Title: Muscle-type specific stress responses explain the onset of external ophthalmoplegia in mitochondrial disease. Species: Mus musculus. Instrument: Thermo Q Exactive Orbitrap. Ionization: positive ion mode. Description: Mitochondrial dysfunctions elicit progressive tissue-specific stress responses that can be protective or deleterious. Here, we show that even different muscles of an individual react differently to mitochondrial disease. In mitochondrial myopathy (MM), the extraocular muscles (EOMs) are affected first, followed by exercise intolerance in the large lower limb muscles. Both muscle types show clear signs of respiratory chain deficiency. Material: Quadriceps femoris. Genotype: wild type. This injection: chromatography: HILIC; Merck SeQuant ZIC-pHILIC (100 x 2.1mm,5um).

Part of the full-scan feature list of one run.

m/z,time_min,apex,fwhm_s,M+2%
248.022,12.81,1.1e5,8,-
133.028,12.81,1.0e5,8,-
90.091,12.83,3.3e5,26,-
104.071,12.85,1.2e6,6,-
212.106,12.85,1.0e5,10,-
606.084,12.89,1.2e5,12,-
151.080,12.97,1.1e5,16,-
83.060,12.99,2.0e6,10,-
104.071,12.99,1.5e6,16,-
301.152,12.99,1.4e6,14,2
82.053,12.99,5.5e5,16,-
58.065,13.01,8.6e4,14,-
148.097,13.07,1.3e6,16,-
212.103,13.09,1.5e5,10,-
210.061,13.09,1.2e5,43,-
83.060,13.11,2.0e6,8,-
87.092,13.11,4.7e5,17,-
306.075,13.17,2.0e5,10,-
132.102,13.19,7.3e5,17,-
72.081,13.19,4.2e5,50,-
465.183,13.19,1.5e5,10,-
58.065,13.19,1.0e5,14,-
364.098,13.19,8.9e4,13,-
437.151,13.19,7.8e4,10,-
104.071,13.21,2.0e6,8,-
59.061,13.21,1.2e6,38,-
420.125,13.21,2.6e5,10,-
215.016,13.26,9.5e4,113,-
212.105,13.30,1.0e5,27,-
74.098,13.32,7.8e4,11,-
104.107,13.40,1.1e6,5,-
83.060,13.44,1.7e6,7,-
132.077,13.46,1.8e6,7,-
598.068,13.46,9.1e4,11,-
58.065,13.48,1.7e5,7,-
214.647,13.54,2.5e5,11,-
212.106,13.56,1.3e5,12,-
59.073,13.58,1.2e5,7,-
176.962,13.60,2.9e5,114,-
357.934,13.60,1.6e5,58,-
61.040,13.62,9.1e5,43,-
60.081,13.62,8.8e5,7,-
414.884,13.62,2.0e5,59,-
82.053,13.64,6.2e5,46,-
90.055,13.66,7.4e5,16,-
88.076,13.66,5.1e5,21,-
104.079,13.66,3.9e5,6,-
81.045,13.66,3.3e5,55,-
58.065,13.68,1.1e6,8,-
233.149,13.68,2.2e5,14,-
56.050,13.68,1.7e5,68,-
220.154,13.68,9.4e4,19,-
60.081,13.70,1.4e6,8,-
105.104,13.70,5.4e5,15,-
130.086,13.70,2.5e5,17,-
59.073,13.70,2.3e5,16,-
131.082,13.70,1.4e5,20,-
157.097,13.72,1.2e6,17,-
72.081,13.72,4.5e5,22,-
86.060,13.72,2.2e5,20,-
140.118,13.72,2.0e5,20,-
144.138,13.72,1.2e5,12,-
162.076,13.72,9.6e4,37,-
104.110,13.74,1.4e6,11,-
60.081,13.74,1.2e6,8,-
88.076,13.74,5.8e5,26,-
104.136,13.74,4.3e5,8,-
104.112,13.74,3.6e5,14,-
84.081,13.74,9.7e4,12,-
190.157,13.74,8.6e4,12,-
58.065,13.76,1.1e6,5,-
104.114,13.76,2.1e5,5,-
105.074,13.76,1.2e5,77,-
99.055,13.76,8.3e4,21,-
347.229,13.78,1.5e6,20,-
191.139,13.80,3.0e5,14,-
203.223,13.80,8.6e4,13,-
369.250,13.82,2.1e5,14,-
116.071,13.84,6.4e5,14,-
401.239,13.84,1.2e5,14,-
168.069,13.84,8.4e4,51,-
83.060,13.86,1.8e6,6,-
228.171,13.86,8.8e5,15,-
60.081,13.86,7.7e5,7,-
229.155,13.86,3.9e5,18,-
183.149,13.86,3.6e5,17,-
340.223,13.86,3.6e5,17,-
348.232,13.86,2.6e5,18,-
70.065,13.86,2.4e5,11,-
193.134,13.86,2.2e5,36,-
212.212,13.86,1.6e5,24,-
152.071,13.88,8.4e4,27,-
72.081,13.90,4.1e5,8,-
84.081,13.90,8.9e4,19,-
185.129,13.94,2.6e5,6,-
204.134,13.94,1.5e5,13,-
186.197,13.94,9.9e4,23,-
219.153,13.94,9.0e4,9,-
116.071,13.96,1.5e6,11,-
123.055,13.98,1.3e6,69,-
